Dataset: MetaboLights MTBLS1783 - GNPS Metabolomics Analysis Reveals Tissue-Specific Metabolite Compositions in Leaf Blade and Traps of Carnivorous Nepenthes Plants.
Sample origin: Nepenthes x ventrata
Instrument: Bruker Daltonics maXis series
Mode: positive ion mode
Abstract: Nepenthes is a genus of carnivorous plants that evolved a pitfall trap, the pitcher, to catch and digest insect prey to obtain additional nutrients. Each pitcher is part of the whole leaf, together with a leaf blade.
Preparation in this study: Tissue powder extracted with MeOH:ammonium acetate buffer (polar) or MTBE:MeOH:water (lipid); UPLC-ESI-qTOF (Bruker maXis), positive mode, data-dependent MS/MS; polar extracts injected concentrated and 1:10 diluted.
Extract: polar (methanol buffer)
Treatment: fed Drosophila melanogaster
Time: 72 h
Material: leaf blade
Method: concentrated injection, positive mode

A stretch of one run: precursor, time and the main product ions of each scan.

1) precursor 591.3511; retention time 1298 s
57.0332 (13)
69.0712 (11)
95.0884 (9)
97.0383 (8)
109.1032 (6)
121.0606 (13)
137.0578 (6)
150.0714 (10)
154.0612 (10)
165.9502 (6)
166.0628 (100)
167.0694 (50)
191.0905 (9)
199.1710 (9)
207.1001 (11)
208.0998 (5)
247.2128 (6)
373.7512 (6)
429.3352 (6)
430.3494 (10)
447.3509 (25)
448.3509 (75)
449.3647 (29)
514.3194 (5)

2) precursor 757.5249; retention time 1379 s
107.0847 (6)
111.0820 (8)
119.0891 (7)
121.0657 (17)
131.0875 (8)
143.0886 (10)
147.1101 (11)
184.0730 (100)
185.0788 (6)
201.1246 (5)
291.2310 (11)
370.3263 (6)
393.2621 (5)
459.2837 (5)
461.3084 (10)
462.2886 (7)
479.3052 (13)
480.3125 (7)
538.7619 (7)
723.5100 (6)
739.4951 (6)

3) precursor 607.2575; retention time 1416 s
145.1048 (12)
174.1404 (14)
277.0643 (12)
344.7190 (10)
432.1860 (9)
444.5318 (10)
446.2049 (13)
447.2213 (9)
455.2248 (9)
460.1887 (10)
462.2015 (11)
462.2415 (9)
464.2083 (11)
473.1891 (15)
474.2035 (10)
474.2450 (10)
475.2129 (9)
491.2482 (14)
503.4419 (9)
505.2220 (18)
519.2400 (38)
547.1492 (9)
547.2344 (93)
547.2805 (18)
548.2417 (18)
551.2645 (22)
579.2592 (17)
607.2552 (100)

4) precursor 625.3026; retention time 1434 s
59.0505 (10)
83.0476 (12)
84.0885 (13)
119.0868 (12)
121.1000 (11)
139.1127 (9)
145.0990 (15)
146.0312 (13)
185.1196 (12)
213.0537 (10)
259.2036 (9)
291.1930 (18)
414.2253 (11)
473.2491 (9)
473.3427 (10)
479.2428 (29)
492.2462 (10)
494.2549 (9)
533.2699 (9)
538.2613 (10)
552.2776 (25)
553.2794 (14)
565.2747 (10)
566.2939 (10)
567.2935 (10)
601.4083 (10)
607.4503 (10)
625.3066 (100)

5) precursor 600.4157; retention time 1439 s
93.0700 (31)
107.0854 (41)
109.1014 (25)
119.0867 (25)
121.1006 (55)
131.0847 (33)
133.1006 (29)
143.0851 (23)
147.0818 (39)
147.1164 (32)
149.0960 (36)
157.1037 (40)
165.0901 (30)
171.1170 (39)
173.1301 (33)
181.1006 (27)
183.1153 (39)
203.1422 (34)
213.1277 (24)
215.1448 (39)
221.1519 (44)
237.1453 (55)
273.1823 (22)
333.2237 (22)
352.2378 (38)
365.2464 (40)
520.3528 (51)
600.4148 (100)

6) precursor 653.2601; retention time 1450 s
185.0867 (9)
302.2505 (9)
407.1575 (9)
410.1428 (11)
435.2118 (21)
436.2253 (15)
465.1888 (12)
466.7489 (8)
504.2048 (9)
506.2437 (9)
517.2245 (22)
518.2267 (15)
521.2574 (13)
522.2612 (17)
549.2436 (14)
550.2558 (15)
551.2317 (15)
562.2028 (15)
566.2454 (22)
575.2303 (10)
577.2383 (16)
579.2443 (13)
593.2637 (13)
594.2442 (11)
610.2845 (9)
621.2445 (9)
635.2435 (13)
653.2602 (100)

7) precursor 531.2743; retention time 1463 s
50.9730 (4)
57.0699 (3)
91.0558 (7)
93.0684 (2)
104.9973 (5)
118.9322 (4)
118.9968 (6)
119.0850 (100)
120.0881 (27)
133.0108 (4)
133.0646 (15)
133.1054 (3)
134.0646 (3)
179.0758 (3)
201.1639 (3)
214.0359 (2)
235.1461 (4)
237.0555 (3)
259.0955 (3)
265.0679 (3)
271.1754 (6)
280.9856 (3)
366.2008 (3)
382.2007 (3)
398.2049 (2)
435.3534 (3)
531.2817 (4)

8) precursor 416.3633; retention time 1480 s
57.0410 (4)
69.0706 (9)
71.0205 (4)
83.0860 (7)
85.0305 (4)
95.0666 (3)
97.0298 (5)
121.0263 (6)
122.0726 (5)
123.0803 (7)
125.1333 (6)
135.0806 (4)
149.0221 (15)
150.0673 (8)
151.0744 (100)
151.1177 (4)
152.0788 (13)
157.0988 (4)
170.0573 (4)
173.0959 (5)
173.1270 (4)
191.1043 (9)
193.1022 (4)
234.0416 (4)
286.1213 (4)
302.9922 (4)
414.3711 (4)
416.3595 (14)

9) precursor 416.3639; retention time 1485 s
57.0718 (4)
59.0492 (4)
62.0898 (4)
69.0688 (5)
83.0856 (4)
85.1005 (3)
93.0681 (4)
95.0479 (4)
95.0843 (10)
108.0855 (3)
111.0497 (6)
122.0725 (3)
123.0811 (8)
135.0831 (3)
149.0225 (13)
150.0659 (10)
151.0750 (100)
152.0805 (14)
164.0854 (3)
165.0899 (3)
172.9703 (3)
173.0986 (3)
177.0905 (6)
179.1077 (8)
182.9956 (3)
191.1061 (10)
235.1028 (5)
416.3643 (24)

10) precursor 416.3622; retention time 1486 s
55.0542 (3)
57.0715 (4)
60.0918 (2)
69.0288 (3)
71.1016 (2)
79.0543 (3)
81.0710 (3)
83.0475 (4)
83.0876 (3)
95.0835 (5)
107.0489 (5)
107.0843 (5)
109.0630 (2)
123.0811 (8)
145.1027 (5)
149.0233 (5)
150.0637 (13)
151.0748 (100)
152.0790 (10)
161.0899 (3)
162.0687 (3)
165.0898 (3)
176.0802 (7)
177.0919 (8)
191.1058 (13)
206.0963 (3)
246.0803 (3)
416.3622 (25)

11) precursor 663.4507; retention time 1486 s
87.0664 (8)
111.0480 (8)
135.0766 (7)
155.0699 (6)
239.9661 (5)
275.9252 (6)
317.2278 (9)
327.0838 (4)
329.1824 (5)
332.1202 (6)
351.2181 (4)
354.0958 (5)
383.1400 (31)
439.2014 (53)
440.2050 (12)
463.3680 (4)
495.2676 (100)
495.8805 (9)
496.2088 (7)
496.2694 (22)
497.2776 (14)
551.3259 (19)
551.5056 (5)
552.3336 (11)
607.3727 (9)
607.4287 (4)
608.3800 (6)
663.4577 (34)

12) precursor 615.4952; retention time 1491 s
77.0377 (10)
79.0523 (12)
83.0856 (12)
89.0596 (10)
93.0704 (9)
95.0838 (23)
106.0719 (10)
109.1012 (16)
121.1016 (10)
127.1119 (9)
145.1025 (11)
147.1169 (13)
181.1239 (9)
187.8925 (11)
201.1231 (10)
205.1918 (13)
209.0767 (9)
221.1528 (12)
225.1637 (13)
241.1988 (11)
261.2276 (13)
277.2107 (12)
317.2832 (12)
333.2433 (10)
439.3463 (11)
547.4384 (9)
613.4853 (14)
615.5020 (100)

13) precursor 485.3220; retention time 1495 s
58.9592 (11)
88.0733 (9)
89.0613 (14)
113.0577 (6)
130.9593 (8)
137.1007 (11)
149.1443 (10)
154.0150 (8)
165.1147 (7)
203.0320 (36)
221.0410 (6)
223.1029 (9)
235.2388 (7)
259.2079 (12)
283.1720 (7)
305.2850 (12)
398.0460 (6)
402.7928 (7)
420.2893 (5)
442.3012 (7)
443.7995 (8)
483.3185 (6)
483.4138 (5)
485.3196 (100)

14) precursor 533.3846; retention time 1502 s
70.0490 (5)
73.0282 (5)
74.0966 (5)
81.0710 (4)
89.0573 (3)
105.0039 (5)
105.0701 (3)
117.0319 (19)
119.0882 (3)
123.1143 (3)
135.1187 (7)
145.0269 (24)
146.0305 (4)
159.1210 (4)
176.8820 (3)
177.0543 (100)
178.0582 (8)
195.1193 (3)
203.1415 (3)
215.0072 (4)
220.0707 (5)
254.1474 (4)
281.0464 (3)
292.2050 (5)
345.2198 (3)
345.2659 (3)
377.2949 (4)
489.3031 (3)

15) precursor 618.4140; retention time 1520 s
81.0689 (3)
119.0845 (4)
121.1016 (5)
221.1532 (4)
261.2230 (7)
335.2567 (12)
336.1216 (5)
337.1276 (6)
433.2016 (5)
446.2057 (7)
447.2169 (16)
461.2048 (4)
473.1998 (8)
473.2303 (5)
474.2029 (15)
475.2125 (16)
476.2220 (5)
478.2347 (3)
487.2165 (11)
491.2173 (6)
501.2299 (6)
505.2646 (7)
533.2538 (42)
561.2480 (100)
562.2560 (3)
565.2705 (5)
593.2766 (35)
618.4183 (11)

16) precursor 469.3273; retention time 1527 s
85.1007 (2)
111.1216 (2)
119.0844 (2)
133.0886 (1)
133.1029 (1)
134.0861 (1)
145.0935 (2)
186.9210 (2)
187.0359 (85)
188.0398 (11)
205.0500 (1)
268.2665 (1)
283.1736 (1)
306.2906 (1)
308.2728 (1)
329.9974 (1)
339.6861 (2)
350.1695 (1)
363.3114 (1)
367.0480 (1)
370.0842 (1)
435.3201 (1)
439.3154 (1)
469.3267 (100)

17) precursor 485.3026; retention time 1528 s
81.0686 (13)
83.8967 (9)
85.0271 (18)
91.0381 (20)
97.0269 (7)
154.9895 (10)
160.9875 (9)
164.9868 (11)
165.0942 (11)
176.1439 (8)
176.9981 (8)
185.9711 (9)
187.1095 (8)
190.9670 (10)
199.0073 (9)
203.0084 (11)
204.0111 (8)
209.0854 (11)
219.0288 (9)
224.0474 (9)
243.0637 (10)
315.1321 (9)
316.0963 (15)
330.1155 (7)
358.1531 (10)
389.0388 (8)
409.8666 (8)
485.3042 (100)

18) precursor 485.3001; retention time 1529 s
81.0322 (8)
85.0257 (6)
89.0620 (9)
99.1187 (6)
109.1009 (7)
121.0984 (8)
127.9639 (6)
146.1020 (6)
157.9784 (6)
158.9471 (6)
160.9550 (7)
170.9561 (6)
171.0289 (10)
182.9926 (8)
184.9892 (7)
191.0425 (7)
203.0036 (13)
205.0934 (9)
215.0740 (6)
221.0008 (8)
263.0108 (7)
276.1128 (10)
281.1131 (7)
309.1210 (6)
314.2826 (8)
323.1066 (8)
471.7826 (9)
485.3047 (100)

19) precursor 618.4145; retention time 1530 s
55.0540 (9)
69.0685 (9)
81.0705 (12)
93.0882 (8)
95.0834 (8)
137.0643 (9)
149.1343 (11)
164.0676 (9)
200.0732 (14)
261.2202 (10)
336.1215 (100)
337.1271 (13)
341.3056 (28)
445.1967 (9)
447.2133 (20)
448.1470 (10)
461.1958 (11)
474.2058 (18)
475.2127 (26)
491.2423 (10)
501.2276 (8)
533.2545 (81)
561.2477 (64)
565.2703 (13)
589.2454 (9)
593.2733 (26)
600.4083 (13)
618.4167 (51)

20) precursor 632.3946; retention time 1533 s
81.0684 (6)
93.0696 (5)
97.0994 (7)
109.0653 (6)
200.0716 (21)
206.1615 (8)
213.1091 (7)
261.2180 (5)
263.1437 (5)
275.1090 (6)
308.1296 (6)
318.1179 (11)
322.1044 (8)
323.1182 (15)
336.1223 (100)
337.1272 (14)
339.0966 (11)
339.1588 (6)
340.2222 (6)
362.1323 (7)
438.3126 (5)
478.3030 (5)
522.4086 (6)
586.2639 (5)
602.4980 (6)
615.4867 (5)
616.3932 (23)
632.3971 (54)

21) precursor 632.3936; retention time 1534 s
72.0435 (6)
137.0603 (4)
138.0604 (7)
144.0687 (6)
149.1175 (4)
151.0748 (6)
161.0936 (6)
175.0832 (6)
184.0721 (8)
187.0617 (8)
200.0701 (15)
200.0976 (6)
244.2732 (6)
264.1917 (6)
280.1351 (6)
295.1145 (6)
308.1289 (11)
309.0794 (7)
318.1323 (5)
324.1226 (13)
336.1229 (100)
337.1244 (28)
376.1569 (4)
520.4067 (5)
605.9553 (8)
616.3958 (20)
617.4149 (18)
632.3938 (34)

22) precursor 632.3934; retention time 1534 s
89.0583 (8)
122.1021 (5)
164.0734 (6)
195.1180 (6)
198.0485 (6)
200.0713 (19)
201.0598 (7)
209.1889 (6)
213.1126 (10)
269.1555 (4)
293.0971 (5)
319.1153 (7)
322.0452 (5)
322.1215 (5)
334.1061 (5)
336.1240 (100)
337.1259 (33)
338.0961 (5)
338.1341 (13)
350.1347 (5)
376.1783 (6)
517.3126 (4)
519.2582 (4)
571.4318 (5)
615.4296 (5)
616.4036 (12)
617.3937 (4)
632.3934 (26)

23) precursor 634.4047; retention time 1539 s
81.0698 (10)
95.0842 (7)
97.0989 (8)
137.0592 (23)
149.0576 (12)
190.0871 (7)
198.0526 (6)
199.0610 (7)
200.0706 (30)
201.0744 (12)
277.1777 (20)
294.1120 (7)
308.1252 (6)
325.1339 (6)
333.1063 (9)
336.1220 (100)
337.1273 (16)
337.6538 (6)
370.2663 (7)
461.2033 (6)
488.2603 (8)
522.4368 (9)
616.3990 (31)
617.3624 (10)
617.4021 (8)
618.4119 (6)
632.3957 (34)
634.4062 (29)

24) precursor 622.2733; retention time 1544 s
57.0698 (4)
81.0709 (7)
95.0864 (7)
121.1007 (10)
137.0604 (20)
138.0612 (5)
149.0947 (5)
193.1219 (6)
203.1777 (5)
231.1740 (6)
277.1794 (13)
342.3090 (4)
446.2088 (5)
447.2161 (9)
474.2038 (14)
475.2124 (20)
476.2178 (8)
487.2162 (6)
488.2157 (4)
501.2320 (6)
533.2543 (21)
534.2595 (12)
561.2498 (100)
562.2520 (41)
563.2554 (8)
593.2773 (11)
620.4211 (9)
622.2733 (59)

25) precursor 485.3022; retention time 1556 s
55.0536 (11)
68.0621 (10)
89.0609 (13)
91.0396 (9)
123.1172 (12)
127.0375 (11)
132.9941 (10)
133.1077 (9)
135.0885 (14)
145.9540 (9)
158.9586 (9)
160.9706 (8)
163.9857 (10)
185.9704 (8)
203.0129 (13)
222.0001 (8)
232.1037 (8)
248.0315 (8)
310.0981 (11)
311.0356 (8)
316.1697 (7)
335.1537 (9)
359.6561 (17)
360.1570 (9)
399.1859 (10)
403.2091 (10)
464.3105 (9)
485.3037 (100)

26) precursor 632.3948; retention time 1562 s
81.0710 (5)
83.0895 (8)
109.1014 (4)
111.0423 (6)
113.1034 (4)
137.0590 (5)
137.0954 (5)
161.0645 (4)
173.1500 (3)
176.0679 (7)
188.0700 (4)
200.0715 (24)
201.0729 (4)
217.0519 (4)
310.6956 (6)
318.1177 (6)
318.1590 (6)
323.2079 (3)
336.1223 (100)
337.1278 (16)
423.2263 (4)
439.3394 (4)
552.2872 (3)
559.3403 (4)
613.5096 (4)
614.3821 (4)
617.3551 (5)
632.3913 (47)

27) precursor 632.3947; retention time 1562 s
71.0869 (4)
83.0858 (5)
93.0686 (5)
97.0987 (5)
103.9889 (4)
108.0824 (5)
123.0803 (4)
137.0587 (4)
145.0659 (5)
151.0747 (6)
154.1284 (4)
161.0593 (5)
166.0886 (5)
181.1202 (4)
200.0723 (33)
202.0708 (4)
249.1294 (5)
318.1127 (6)
336.1212 (100)
337.1234 (16)
338.1839 (5)
341.1475 (5)
349.2421 (6)
358.1398 (4)
451.6922 (4)
506.2134 (4)
598.4990 (5)
632.3956 (45)

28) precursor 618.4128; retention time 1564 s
81.0679 (10)
85.1012 (8)
95.0844 (5)
105.0418 (5)
131.0862 (7)
133.0889 (5)
137.0608 (17)
145.0975 (6)
151.0739 (9)
161.0564 (5)
173.0636 (5)
177.0549 (13)
188.0692 (8)
198.1633 (5)
200.0730 (8)
203.1445 (6)
235.7981 (5)
276.1961 (6)
308.1272 (11)
318.1117 (6)
336.1230 (83)
337.1257 (22)
337.2771 (6)
501.8701 (6)
533.2520 (10)
561.2513 (15)
600.3952 (10)
618.4141 (100)

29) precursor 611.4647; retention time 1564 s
68.0563 (11)
73.0453 (12)
81.0687 (16)
91.0557 (13)
95.0845 (23)
97.1027 (28)
119.0815 (12)
121.1014 (16)
123.1148 (17)
133.0990 (16)
143.0865 (13)
146.1063 (11)
149.0430 (13)
149.1306 (11)
159.1152 (14)
161.1328 (15)
167.0552 (11)
175.1443 (12)
187.1491 (15)
200.1463 (12)
267.0016 (22)
281.0502 (27)
282.0532 (12)
299.0626 (14)
355.0699 (15)
356.0643 (24)
357.0671 (20)
611.4664 (100)

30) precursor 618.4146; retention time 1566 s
58.0718 (8)
95.0847 (4)
121.0287 (5)
145.0307 (4)
149.1312 (5)
159.1183 (4)
167.0645 (4)
176.0682 (5)
177.0546 (19)
177.0918 (4)
179.1759 (5)
185.0822 (5)
188.0716 (7)
200.0693 (5)
261.2235 (4)
290.1130 (10)
305.2416 (5)
308.1272 (5)
318.1156 (5)
322.1027 (4)
336.1222 (100)
337.1292 (10)
338.1176 (7)
505.7835 (4)
561.2527 (6)
593.2707 (5)
601.4335 (5)
618.4182 (74)

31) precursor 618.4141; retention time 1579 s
76.0818 (3)
90.0638 (3)
95.0853 (3)
145.0253 (4)
145.1258 (3)
145.9833 (3)
177.0517 (3)
177.0702 (3)
188.0720 (8)
200.0707 (8)
207.0668 (3)
211.1708 (3)
215.1305 (3)
290.1177 (3)
318.1107 (10)
319.1123 (4)
324.1220 (3)
336.1236 (82)
336.1748 (5)
337.1261 (17)
338.1365 (3)
381.3357 (3)
533.2601 (3)
561.4553 (3)
597.0687 (3)
600.4001 (9)
616.4834 (3)
618.4155 (100)

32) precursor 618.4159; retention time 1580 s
56.0703 (3)
68.0572 (3)
69.0713 (5)
107.0485 (4)
121.0989 (5)
137.0593 (5)
148.0755 (3)
149.0626 (5)
151.0736 (3)
151.1103 (4)
159.1147 (3)
164.0675 (4)
177.0582 (9)
200.0680 (14)
208.1041 (3)
290.1141 (4)
308.1229 (9)
312.0846 (3)
319.1135 (5)
324.1182 (5)
336.1228 (76)
336.1911 (4)
337.1257 (10)
338.1262 (7)
593.2903 (4)
600.4089 (10)
602.4155 (4)
618.4169 (100)

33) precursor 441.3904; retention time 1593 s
57.0691 (29)
69.0706 (15)
71.0929 (11)
83.0860 (24)
85.0291 (11)
97.1034 (11)
101.0591 (12)
105.0721 (11)
119.0582 (12)
119.0835 (12)
121.1021 (11)
123.1172 (14)
133.0761 (13)
135.1159 (14)
137.0963 (15)
137.1319 (16)
145.1027 (11)
149.0621 (13)
149.1313 (12)
167.1440 (12)
205.1573 (14)
245.1088 (11)
249.2100 (12)
249.2330 (12)
251.2408 (11)
349.3426 (12)
361.3634 (12)
441.3900 (100)

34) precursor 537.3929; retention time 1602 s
73.0482 (8)
85.0615 (9)
89.0610 (10)
97.0648 (12)
109.1021 (9)
123.0481 (7)
123.1171 (7)
147.0638 (13)
148.0632 (11)
163.1350 (7)
166.0620 (10)
167.0565 (9)
177.1119 (9)
182.0775 (7)
231.0557 (12)
264.2767 (7)
281.0528 (11)
282.2849 (9)
299.0627 (8)
299.2500 (8)
311.1692 (7)
341.0183 (7)
359.3829 (8)
415.0391 (11)
506.2617 (10)
535.3112 (8)
535.4066 (7)
537.3951 (100)

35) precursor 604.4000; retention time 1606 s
46.0668 (10)
69.0685 (15)
71.0497 (11)
87.0895 (10)
91.0538 (10)
101.0037 (12)
113.1060 (10)
125.1339 (15)
161.1310 (11)
171.0993 (11)
182.1299 (10)
200.0704 (26)
201.0206 (10)
216.1456 (10)
239.1944 (9)
275.2037 (12)
280.0942 (11)
304.0419 (12)
322.1057 (100)
322.1400 (9)
323.1093 (27)
324.1082 (8)
339.3239 (9)
432.9266 (8)
547.2719 (9)
557.5143 (8)
602.3380 (9)
604.4019 (77)

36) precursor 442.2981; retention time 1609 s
68.0558 (14)
70.0712 (13)
81.0696 (19)
85.1031 (13)
93.0684 (15)
95.0854 (16)
101.0395 (13)
101.0622 (17)
109.0983 (18)
113.1056 (14)
117.0190 (16)
119.0889 (12)
121.1000 (25)
144.9556 (17)
146.0991 (14)
147.1167 (17)
154.9861 (14)
174.0672 (15)
187.1411 (15)
191.1806 (19)
203.1406 (23)
213.1610 (20)
233.1909 (16)
258.2270 (14)
276.1231 (13)
315.1519 (16)
316.1627 (13)
442.2999 (100)

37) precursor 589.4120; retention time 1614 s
54.0549 (5)
55.0536 (5)
57.0342 (4)
73.0284 (5)
93.0698 (4)
109.1038 (10)
113.1065 (4)
117.0333 (4)
117.0918 (4)
135.0400 (5)
142.0513 (5)
145.0271 (25)
166.0619 (5)
167.1425 (5)
177.0539 (100)
178.0562 (9)
181.0845 (4)
195.0641 (4)
222.1306 (4)
223.0619 (7)
236.9944 (6)
251.1661 (4)
349.2317 (4)
451.2147 (4)
533.2609 (4)
535.2845 (6)
587.5614 (5)
589.4050 (16)

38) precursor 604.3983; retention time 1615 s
84.0875 (6)
95.0864 (6)
97.1040 (10)
116.0506 (5)
164.1520 (5)
166.0633 (5)
177.0865 (5)
200.0703 (25)
215.0818 (5)
241.1088 (6)
266.0769 (5)
310.1100 (6)
322.1079 (100)
323.1087 (24)
324.1132 (10)
325.1262 (8)
340.2956 (5)
364.1468 (6)
445.3222 (6)
465.3286 (5)
546.2859 (5)
547.2670 (11)
548.3664 (6)
586.3911 (8)
586.4189 (5)
589.3691 (6)
602.5131 (7)
604.4001 (98)

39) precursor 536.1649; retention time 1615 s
73.0465 (29)
91.0564 (11)
147.0653 (72)
149.0471 (29)
150.0470 (17)
167.0538 (23)
221.0801 (17)
223.0624 (9)
265.0181 (8)
266.9960 (8)
281.0497 (100)
281.2928 (9)
282.0554 (13)
282.2784 (13)
283.0529 (15)
299.0608 (51)
300.0591 (8)
301.0537 (13)
326.9644 (12)
341.0153 (7)
344.9754 (20)
415.0360 (16)
416.0351 (13)
503.1086 (41)
504.1124 (25)
505.1137 (18)
519.1413 (9)
536.1647 (14)

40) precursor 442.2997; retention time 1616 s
69.0455 (84)
69.0703 (40)
93.0697 (40)
95.0851 (62)
105.0715 (75)
107.0839 (76)
109.1009 (100)
116.0924 (46)
119.0834 (83)
121.0979 (83)
125.0985 (39)
133.1017 (71)
137.1337 (78)
139.0385 (57)
147.1160 (69)
148.1207 (82)
149.0602 (70)
165.0954 (50)
174.0903 (39)
179.1269 (51)
193.1570 (40)
201.1624 (91)
206.1625 (43)
207.1346 (44)
217.1930 (74)
372.3005 (43)
417.1162 (41)
424.3643 (43)

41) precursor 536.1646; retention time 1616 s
73.0463 (42)
91.0569 (27)
147.0654 (44)
149.0443 (15)
167.0557 (8)
207.0300 (17)
208.0322 (8)
221.0821 (13)
223.0611 (9)
225.0405 (11)
239.0948 (11)
265.0198 (11)
281.0518 (100)
282.0532 (13)
283.0332 (9)
283.0477 (11)
299.0609 (45)
300.0634 (12)
326.9619 (14)
327.9677 (8)
344.9754 (12)
415.0366 (14)
503.1076 (37)
504.1107 (21)
505.1026 (8)
519.1272 (11)
519.1483 (12)
536.1655 (10)

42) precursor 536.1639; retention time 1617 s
73.0468 (42)
91.0567 (24)
147.0649 (28)
149.0451 (41)
167.0543 (14)
168.0534 (12)
221.0835 (11)
223.0639 (15)
225.0396 (12)
239.0992 (8)
265.0210 (9)
281.0512 (100)
282.0515 (31)
283.0408 (9)
299.0602 (39)
300.0647 (17)
301.0556 (12)
324.9868 (8)
326.9654 (18)
341.0170 (13)
344.9744 (8)
415.0341 (14)
416.0359 (6)
503.1058 (29)
504.1069 (20)
505.1091 (11)
519.1464 (16)
521.1375 (10)

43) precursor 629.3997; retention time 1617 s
45.0323 (6)
71.0912 (7)
73.0488 (10)
93.0699 (6)
106.0754 (5)
133.0843 (6)
149.0465 (5)
149.0629 (6)
150.0473 (6)
151.0748 (6)
180.1390 (6)
204.1006 (6)
223.0656 (6)
224.0658 (9)
266.9980 (13)
267.9941 (7)
269.0019 (7)
281.0479 (14)
287.0132 (5)
319.3089 (5)
334.1037 (7)
355.0602 (4)
357.0648 (7)
371.1049 (13)
415.2549 (5)
448.3005 (6)
581.2867 (5)
629.4036 (100)

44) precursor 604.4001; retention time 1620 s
322.1056 (7)
431.1865 (7)
433.2370 (3)
445.2030 (3)
446.2115 (4)
447.2169 (10)
459.2195 (8)
460.2253 (22)
461.2323 (24)
462.2403 (2)
473.2346 (5)
474.2405 (3)
477.2233 (2)
487.2504 (4)
491.2317 (2)
492.2557 (5)
505.2233 (13)
515.2432 (2)
519.2410 (9)
519.2733 (5)
532.2415 (2)
533.2555 (2)
547.2709 (100)
548.2698 (2)
575.2672 (4)
578.2540 (4)
579.2958 (7)
604.4016 (4)

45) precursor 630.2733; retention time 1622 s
83.0858 (20)
91.0562 (16)
129.0903 (13)
168.1049 (14)
171.1184 (14)
174.0930 (12)
207.0504 (11)
209.1442 (15)
223.0635 (25)
233.1522 (11)
237.1094 (15)
362.9844 (13)
365.9673 (11)
369.0171 (12)
371.0984 (24)
392.3883 (20)
401.3410 (12)
416.2548 (12)
461.2284 (14)
466.2291 (19)
510.1979 (16)
515.1578 (16)
521.0774 (12)
527.2032 (15)
609.2556 (12)
611.4118 (11)
621.6355 (11)
630.2716 (100)

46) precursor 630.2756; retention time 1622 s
81.0687 (19)
84.0861 (8)
95.9506 (12)
134.0882 (11)
151.0733 (10)
159.0763 (7)
197.1302 (8)
223.0627 (11)
226.1308 (11)
236.1331 (10)
289.2101 (9)
334.1064 (21)
345.2550 (8)
352.2459 (8)
356.0701 (8)
370.1306 (13)
416.2356 (7)
484.2321 (11)
513.7438 (10)
514.2477 (9)
515.2369 (9)
527.2013 (9)
528.1816 (7)
566.2792 (8)
573.7494 (7)
588.2583 (9)
595.2748 (9)
630.2786 (100)

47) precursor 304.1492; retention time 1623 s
71.0871 (3)
172.0595 (3)
177.0916 (4)
179.0677 (5)
180.0747 (5)
187.0825 (7)
193.0790 (11)
194.0837 (5)
195.0937 (5)
200.0872 (9)
201.0881 (12)
202.1018 (3)
207.0706 (7)
207.0914 (20)
208.0986 (8)
223.1231 (3)
227.1136 (4)
229.1029 (3)
230.0927 (3)
230.1312 (6)
232.1338 (4)
236.1147 (6)
237.1212 (100)
239.1377 (3)
244.1285 (25)
249.1239 (4)
258.1250 (6)
274.1353 (3)

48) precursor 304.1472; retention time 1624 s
117.0593 (4)
157.0843 (3)
172.0649 (4)
180.0761 (4)
185.0596 (3)
186.0683 (3)
191.0691 (4)
193.0740 (7)
194.0831 (4)
195.0860 (4)
200.0836 (12)
201.0850 (5)
206.0802 (5)
207.0893 (6)
208.1030 (6)
209.1039 (5)
215.1049 (7)
222.0951 (3)
230.1309 (7)
235.1207 (4)
237.1198 (100)
238.1252 (8)
240.1441 (3)
244.1277 (45)
249.1193 (9)
258.1261 (12)
260.1434 (8)
274.1370 (4)

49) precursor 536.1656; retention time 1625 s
64.0577 (10)
73.0471 (13)
73.0584 (14)
89.0908 (13)
91.0559 (31)
106.0868 (13)
147.0635 (40)
149.0440 (38)
157.0119 (13)
167.0535 (13)
207.0324 (16)
208.0293 (18)
209.1348 (15)
221.0848 (10)
266.9975 (10)
281.0497 (100)
282.0504 (27)
282.2769 (36)
299.0601 (59)
300.0565 (10)
324.9777 (9)
326.9697 (9)
341.0176 (11)
415.0285 (9)
499.4379 (9)
503.1176 (30)
504.1076 (30)
519.1114 (15)

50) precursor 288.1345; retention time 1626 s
72.9969 (10)
130.0691 (8)
139.0529 (9)
148.0549 (11)
173.0710 (20)
187.0708 (11)
193.0768 (10)
200.0855 (14)
201.1557 (7)
209.1072 (9)
219.0865 (9)
223.1241 (6)
230.1232 (14)
231.0975 (7)
231.2124 (14)
236.1089 (11)
237.1218 (100)
244.1224 (17)
253.1567 (6)
258.1277 (7)
271.1780 (9)

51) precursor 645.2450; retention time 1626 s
147.0811 (10)
227.1252 (8)
331.2102 (9)
334.0970 (8)
399.2340 (8)
430.2511 (7)
474.1892 (5)
487.3235 (6)
490.1973 (8)
560.4083 (11)
641.4443 (8)
645.2474 (100)

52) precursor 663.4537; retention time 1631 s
57.0701 (16)
109.0984 (9)
151.0784 (7)
198.9435 (7)
251.0767 (9)
269.9519 (13)
270.1794 (7)
279.1510 (7)
383.1411 (26)
384.1491 (9)
389.1289 (9)
416.2495 (8)
435.2699 (7)
439.2049 (27)
489.1646 (8)
490.1665 (9)
490.3556 (9)
495.2664 (100)
496.2696 (33)
515.1235 (7)
517.1223 (8)
551.3301 (17)
552.3365 (7)
554.3484 (10)
603.1999 (29)
605.1826 (7)
607.3955 (7)
663.4589 (56)
